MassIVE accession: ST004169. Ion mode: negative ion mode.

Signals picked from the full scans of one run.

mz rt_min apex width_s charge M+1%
213.962 2.16 2.2e7 11 1 7
134.005 2.16 1.1e7 17 1 8
97.028 2.16 2.9e6 15 - -
187.060 2.19 5.4e6 51 - -
150.000 2.22 8.3e6 13 1 8
157.049 2.28 2.5e7 36 1 7
134.046 2.28 8.6e6 26 1 6
190.014 2.28 2.6e6 237 - -
101.059 2.28 2.5e6 59 - -
867.555 2.28 2.4e6 75 - -
169.049 2.32 4.3e6 39 - -
231.086 2.35 2.0e7 43 1 10
143.070 2.35 1.5e7 53 1 8
185.044 2.35 7.3e6 33 1 10
217.070 2.35 5.9e6 42 1 11
148.998 2.35 2.7e6 322 - -
165.978 2.37 2.8e7 11 1 6
866.551 2.37 4.4e6 78 - -
842.551 2.49 3.7e6 92 1 51
173.044 2.62 5.0e7 24 1 7
121.028 2.62 1.7e7 30 1 6
118.003 2.62 9.5e6 17 - -
121.039 2.62 7.6e6 21 1 6
818.552 2.62 6.5e6 124 1 49
109.003 2.62 5.5e6 111 1 6
145.049 2.65 4.2e6 10 - -
164.009 2.74 2.5e7 41 - -
117.054 2.80 7.6e6 36 - -
129.054 2.87 6.6e7 43 1 7
179.019 2.87 1.4e7 55 - -
87.007 2.93 4.3e6 62 - -
143.033 2.93 2.9e6 30 1 8
87.044 2.96 2.1e6 43 - -
145.049 2.99 1.2e7 30 1 7
212.020 3.03 1.2e7 335 - -
243.159 3.03 2.2e6 28 - -
149.993 3.15 5.5e7 328 - -
164.009 3.15 2.6e7 41 - -
179.019 3.15 1.6e7 38 1 6
223.036 3.15 1.5e7 329 - -
118.003 3.15 1.2e7 121 - -
145.013 3.21 1.0e7 9 - -
134.046 3.30 7.7e6 37 - -
143.070 3.34 2.3e7 32 1 8
115.038 3.34 7.2e6 37 1 6
151.038 3.34 3.3e6 22 1 8
203.055 3.40 2.2e6 60 1 11
222.041 3.46 2.7e6 7 - -
129.054 3.49 1.2e7 25 - -
462.190 3.49 2.9e6 30 1 26
177.075 3.55 4.7e6 51 1 11
189.032 3.59 3.6e6 28 1 8
132.011 3.59 3.2e6 26 1 10
218.102 3.65 9.5e6 39 - -
179.019 3.68 1.4e7 13 - -
219.086 3.68 8.6e6 76 1 11
175.060 3.68 1.8e6 31 - -
129.054 3.83 1.1e7 7 - -
110.974 3.83 3.5e6 11 - -
189.039 3.83 2.5e6 42 1 14
166.016 3.86 1.7e7 23 1 5
243.061 3.92 6.4e6 23 1 11
72.992 3.92 5.1e6 25 - -
111.018 3.92 3.1e6 33 - -
164.070 3.95 2.1e7 16 1 9
129.054 3.95 1.1e7 7 - -
100.002 3.95 5.3e6 76 1 6
173.044 3.99 9.9e7 25 1 7
179.019 3.99 1.3e7 16 - -
104.042 3.99 4.3e6 16 1 5
89.023 4.02 1.5e7 126 - -
349.021 4.02 6.4e6 316 - -
292.139 4.05 4.8e6 22 1 18
460.174 4.05 2.8e6 31 1 27
181.049 4.05 2.2e6 20 1 12
103.038 4.10 1.1e8 18 - -
129.054 4.10 1.0e7 31 - -
181.014 4.10 6.8e6 135 1 10
89.023 4.13 1.0e8 11 - -
91.039 4.13 2.1e6 27 - -
178.016 4.19 1.8e7 21 - -
135.030 4.22 4.3e6 24 1 6
106.040 4.22 2.6e6 13 - -
179.019 4.25 1.4e7 63 - -
109.003 4.25 4.8e6 179 - -
160.060 4.25 2.7e6 31 1 8
366.047 4.28 6.3e6 397 - -
164.993 4.28 3.2e6 297 - -
89.023 4.32 1.2e8 9 1 6
89.023 4.37 1.1e8 7 1 7
92.033 4.37 3.6e6 24 - -
215.127 4.37 1.8e6 45 1 14
130.086 4.40 1.3e8 34 1 6
147.028 4.40 5.0e6 16 1 9
131.083 4.40 2.6e6 34 - -
159.028 4.43 2.9e6 27 - -
164.009 4.45 2.2e7 103 - -
119.033 4.60 6.3e6 6 - -
116.070 4.65 1.5e7 28 1 5
150.996 4.65 3.0e6 328 - -
129.037 4.68 8.7e6 23 1 6
196.071 4.68 5.8e6 26 - -
152.001 4.68 5.5e6 16 1 4
267.072 4.71 1.2e7 24 1 10
130.040 4.71 2.9e6 23 - -
175.060 4.71 2.2e6 26 1 10
178.071 4.73 2.0e7 26 1 6
119.033 4.73 9.1e6 13 1 4
129.031 4.76 6.5e6 23 1 9
201.112 4.76 3.7e6 40 1 10
128.034 4.79 9.9e7 23 - -
148.042 4.81 7.1e6 18 - -
278.123 4.81 3.4e6 18 1 23
118.003 4.89 1.1e7 94 - -
203.081 4.94 8.6e6 17 1 13
187.071 5.01 1.5e7 21 1 10
181.014 5.07 4.2e6 326 - -
146.044 5.10 4.7e6 19 1 6
199.071 5.10 2.0e6 22 1 11
242.077 5.20 6.4e6 20 - -
216.098 5.20 3.1e6 24 1 13
163.060 5.23 5.6e6 21 1 6
221.065 5.26 6.7e6 21 1 16
124.990 5.26 5.3e6 13 - -
179.020 5.32 1.2e7 40 - -
155.045 5.32 3.0e6 17 1 7
166.053 5.35 4.6e6 288 - -
161.008 5.38 3.4e6 11 1 6
243.061 5.38 2.3e6 19 1 12
217.107 5.41 1.9e6 45 1 14
116.070 5.45 1.0e8 19 1 5
151.025 5.51 1.5e7 19 1 5
173.055 5.54 3.0e6 19 1 7
191.018 5.57 2.9e7 17 1 9
129.018 5.57 1.5e7 15 1 9
383.045 5.57 5.8e6 13 1 18
391.031 5.57 2.0e6 13 1 21
124.006 5.61 1.9e6 11 - -
114.055 5.76 1.9e7 20 1 5
376.117 5.76 4.0e6 24 1 22
187.096 5.76 2.4e6 29 1 10
179.020 5.79 1.1e7 54 - -
282.083 5.79 2.1e6 20 1 9
164.009 5.88 1.7e7 13 - -
420.143 5.88 4.6e6 22 1 22
127.075 5.88 2.8e6 26 1 7
231.086 5.88 2.1e6 24 1 15
180.065 5.91 2.5e7 15 1 9
105.018 5.91 4.9e6 15 1 4
341.170 5.96 1.8e6 13 1 17
784.147 5.99 2.7e6 24 1 30
145.998 6.04 1.9e6 122 - -
222.097 6.07 7.7e6 21 1 9
101.023 6.09 3.7e6 23 - -
135.028 6.23 6.1e6 10 - -
383.112 6.23 5.9e6 14 1 15
130.086 6.23 5.4e6 141 - -
348.085 6.26 1.9e6 16 1 13
116.070 6.32 6.2e6 38 - -
245.113 6.39 2.8e6 13 1 12
94.979 6.42 2.5e6 526 - -
165.039 6.45 7.4e7 9 1 9
129.018 6.51 1.2e7 11 - -
173.080 6.51 3.3e6 22 1 9
339.072 6.51 3.0e6 14 1 18
333.067 6.51 2.1e6 13 - -
167.020 6.54 3.0e7 12 1 5
135.028 6.57 6.3e7 12 1 7
245.042 6.57 1.1e7 14 1 7
309.062 6.57 5.3e6 12 1 15
260.113 6.60 5.5e6 12 1 13
279.052 6.60 4.2e6 10 1 14
157.035 6.63 6.1e6 9 1 5
164.009 6.66 1.3e7 154 - -
102.055 6.66 3.7e6 18 1 5
157.049 6.69 3.4e6 16 1 8
118.049 6.69 1.9e6 5 - -
320.091 6.75 2.5e6 15 1 13
197.807 6.78 2.1e7 13 - -
195.810 6.78 1.7e7 13 - -
199.804 6.78 9.5e6 13 - -
383.045 6.78 7.9e6 9 1 17
160.840 6.78 4.6e6 11 - -
162.837 6.78 4.3e6 11 - -
391.031 6.78 3.9e6 9 1 19
201.801 6.78 2.1e6 9 - -
129.018 6.81 2.5e7 13 1 9
118.049 6.81 2.3e7 13 1 4
191.018 6.81 2.2e7 11 1 8
305.044 6.81 3.7e6 15 1 16
154.061 6.84 1.0e8 7 - -
96.968 6.84 1.5e7 13 - -
572.077 6.84 5.8e6 17 1 19
219.086 6.84 1.9e6 11 - -
215.031 6.87 1.2e7 9 1 12
348.085 6.87 7.2e6 11 1 17
98.965 6.87 5.5e6 13 - -
292.071 6.87 2.9e6 11 - -
242.079 6.87 2.0e6 12 - -
155.064 6.93 7.4e6 12 1 6
155.058 6.93 2.0e6 14 - -
411.163 6.96 2.5e6 10 1 13
89.023 6.98 1.4e7 52 - -
288.119 6.98 1.1e7 14 1 14
318.094 6.98 1.1e7 16 1 10
171.005 6.98 7.0e6 16 1 4
256.094 6.98 2.1e6 16 - -
399.093 7.01 8.3e6 18 1 27
398.097 7.01 2.0e6 18 - -
195.049 7.04 3.2e8 14 1 14
88.039 7.04 3.3e7 9 1 7
391.108 7.04 1.5e7 13 1 29
198.060 7.04 1.0e7 14 1 8
159.065 7.07 6.9e6 18 1 10
361.097 7.07 2.5e6 11 1 26
165.039 7.10 5.3e7 13 1 8
88.039 7.10 4.7e7 13 1 5
205.070 7.10 8.3e6 18 1 10
307.113 7.10 4.4e6 15 1 17
130.061 7.10 3.8e6 14 - -
89.036 7.10 2.8e6 16 1 9
263.070 7.10 2.5e6 11 - -
125.016 7.14 3.0e7 13 1 5
228.080 7.14 1.2e7 15 1 10
369.083 7.14 5.7e6 15 1 24
179.055 7.14 3.6e6 21 1 12
353.094 7.23 7.6e6 9 1 12
161.044 7.23 2.6e6 25 1 11
124.001 7.29 5.7e6 12 - -
145.060 7.31 8.7e7 20 1 8
124.002 7.31 6.2e6 16 - -
124.010 7.31 4.7e6 12 1 9
127.050 7.31 3.1e6 23 1 11
374.035 7.31 2.9e6 10 - -
270.075 7.31 2.3e6 16 1 13
124.006 7.34 8.8e8 14 1 0
249.021 7.34 8.2e7 14 1 3
499.049 7.34 1.9e7 10 1 11
125.009 7.34 1.8e7 16 - -
167.996 7.34 1.3e7 16 1 3
146.057 7.34 8.7e6 21 1 9
79.955 7.34 8.6e6 14 - -
624.063 7.34 7.7e6 10 1 15
125.005 7.34 5.6e6 16 - -
543.038 7.34 4.6e6 10 1 13
749.077 7.34 3.9e6 10 1 30
125.003 7.34 2.6e6 14 - -
874.092 7.34 2.3e6 10 1 25
668.053 7.34 2.3e6 10 1 16
793.067 7.34 1.8e6 10 - -
124.011 7.37 6.1e6 10 1 7
664.114 7.37 2.6e6 20 1 33
124.012 7.37 2.4e6 16 - -
721.097 7.43 3.4e6 11 1 23
411.073 7.43 2.3e6 16 1 25
846.111 7.43 2.1e6 9 1 32
272.043 7.43 1.9e6 22 - -
471.068 7.46 4.3e7 13 1 12
787.113 7.46 5.4e6 15 1 33
596.082 7.46 3.9e6 11 1 19
131.045 7.56 3.4e6 20 1 6
346.054 7.59 1.8e8 20 1 10
540.051 7.59 6.9e6 20 1 20
662.099 7.62 1.5e7 20 1 26
693.116 7.62 9.6e6 17 1 28
88.039 7.62 9.2e6 31 - -
121.039 7.62 3.5e6 24 1 7
134.045 7.62 1.9e6 29 - -
173.044 7.65 6.5e6 22 1 8
104.034 7.65 3.1e6 6 - -
191.055 7.68 1.1e7 26 1 7
382.549 7.77 1.8e6 18 2 32
286.059 7.83 5.1e7 24 1 16
307.072 7.83 3.6e6 20 - -
152.533 7.83 2.2e6 16 2 17
214.047 7.86 2.3e7 16 1 5
104.034 7.86 1.1e7 18 1 4
74.023 7.86 6.6e6 14 1 4
166.028 7.86 1.8e6 14 - -
306.075 7.89 7.5e7 20 1 11
593.141 7.89 2.4e6 18 1 37
188.055 7.92 1.4e8 17 1 11
145.049 7.92 2.0e6 25 - -
170.044 7.92 1.8e6 17 - -
161.044 7.95 2.0e7 18 1 6
166.016 7.95 3.6e6 22 1 9
146.044 7.98 2.8e8 18 1 9
434.122 7.98 2.5e7 18 1 19
128.034 7.98 2.4e7 20 1 8
147.041 7.98 1.9e7 18 1 7
118.003 7.98 5.8e6 15 - -
144.065 7.98 4.1e6 18 1 9
189.052 8.01 1.1e7 18 - -
174.087 8.01 9.6e6 17 1 10
149.054 8.01 2.3e6 15 - -
131.081 8.04 6.8e6 17 1 7
146.039 8.07 1.9e6 18 - -
182.057 8.07 1.9e6 18 - -
148.051 8.11 9.6e6 18 - -
102.055 8.11 8.9e6 18 - -
244.058 8.11 2.5e6 20 - -
146.050 8.11 1.9e6 18 - -
200.055 8.14 4.6e6 17 1 12
124.006 8.19 2.3e6 7 - -
132.029 8.22 1.1e8 19 1 9
304.114 8.22 2.4e6 24 1 14
135.039 8.22 2.0e6 11 - -
131.033 8.26 1.3e7 17 - -
160.060 8.26 7.7e6 17 1 6
133.026 8.29 7.1e6 19 1 9
193.034 8.32 2.2e6 19 1 17
308.097 8.38 6.0e6 15 1 22
304.043 8.38 2.5e6 10 - -
147.028 8.42 5.3e7 17 1 6
189.039 8.42 7.7e6 17 1 9
487.098 8.45 4.5e6 15 1 16
171.005 8.48 8.1e7 18 1 5
343.018 8.48 8.0e6 14 1 11
229.010 8.51 8.6e6 16 1 6
118.003 8.54 6.6e6 47 - -
495.040 8.54 4.1e6 12 1 18
89.023 8.61 1.2e7 94 - -
323.027 8.64 4.5e7 16 1 11
118.021 8.71 5.0e6 8 1 13
346.054 8.71 2.6e6 17 1 9
426.020 8.74 6.1e7 13 1 11
606.071 8.74 2.0e7 13 1 25
275.124 8.77 1.7e7 15 1 15
302.532 8.77 2.2e6 15 2 24
117.018 8.80 8.5e7 13 1 9
73.028 8.80 2.3e6 17 1 6
179.055 8.87 5.4e6 15 1 7
140.010 8.90 3.0e7 16 1 2
193.034 8.95 2.7e6 16 1 16
347.038 8.97 5.5e6 14 - -
96.968 8.97 4.4e6 5 - -
221.059 9.03 3.9e7 13 1 7
89.023 9.03 1.0e7 13 - -
96.968 9.06 6.9e7 6 1 0
78.958 9.06 7.6e6 7 - -
319.036 9.06 7.1e6 10 - -
333.058 9.06 2.7e6 15 1 10
103.002 9.13 7.4e6 14 1 4
322.043 9.13 3.7e6 16 1 9
306.075 9.13 2.8e6 19 1 11
96.968 9.17 1.1e8 16 1 0
194.945 9.17 4.4e7 14 1 0
176.934 9.17 1.9e7 12 - -
78.958 9.17 1.2e7 14 - -
292.922 9.17 7.9e6 12 - -
390.096 9.17 2.0e6 16 1 16
133.013 9.23 7.3e7 6 - -
89.023 9.26 1.1e7 16 - -
136.023 9.30 3.7e6 8 1 5
445.051 9.33 6.8e6 14 1 14
163.023 9.33 2.8e6 16 - -
133.008 9.33 2.2e6 12 - -
133.013 9.39 3.4e8 14 1 9
115.002 9.39 2.2e7 16 1 9
275.021 9.39 6.5e6 12 1 22
136.023 9.39 6.3e6 8 1 3
289.032 9.46 3.5e6 14 1 9
118.003 9.57 5.8e6 48 - -
135.028 9.60 3.7e6 8 1 9
565.045 9.70 2.2e7 14 1 25
282.019 9.73 1.9e6 14 2 29
362.049 9.79 2.4e7 14 1 10
89.023 9.79 1.2e7 26 - -
204.999 9.79 3.7e6 30 1 8
124.006 9.79 2.4e6 14 - -
195.991 9.79 2.0e6 14 - -
402.993 9.83 3.1e6 14 1 13
505.986 9.86 6.5e6 16 1 13
307.150 9.89 4.3e6 22 1 20
300.038 9.93 2.6e6 16 1 19
742.065 9.99 3.1e6 14 1 28
149.008 10.16 1.9e6 14 - -
184.984 10.19 2.0e6 16 1 6
653.152 10.26 3.8e6 12 1 49
326.073 10.26 2.7e6 12 2 35
165.039 10.33 9.6e6 8 - -
209.029 10.43 1.7e7 20 1 9
165.039 10.43 1.7e7 14 1 6
535.082 10.46 1.5e7 12 2 52
356.386 10.46 3.3e6 14 3 41
88.987 10.52 7.9e6 12 1 4
611.142 10.56 9.1e7 12 1 45
305.067 10.56 3.2e7 12 2 38
96.959 10.59 1.2e7 6 - -
351.055 10.59 4.1e6 12 1 21
709.109 10.62 5.1e6 10 1 41
96.959 10.66 6.0e7 12 - -
554.120 10.66 3.0e6 12 1 33
131.081 10.69 1.6e7 16 1 6
138.969 10.69 6.4e6 12 1 2
194.926 10.72 1.8e7 10 - -
98.954 10.72 3.0e6 12 - -
233.981 10.75 1.8e6 14 - -
395.086 10.82 1.8e6 14 1 15
442.015 10.89 2.9e6 16 1 11
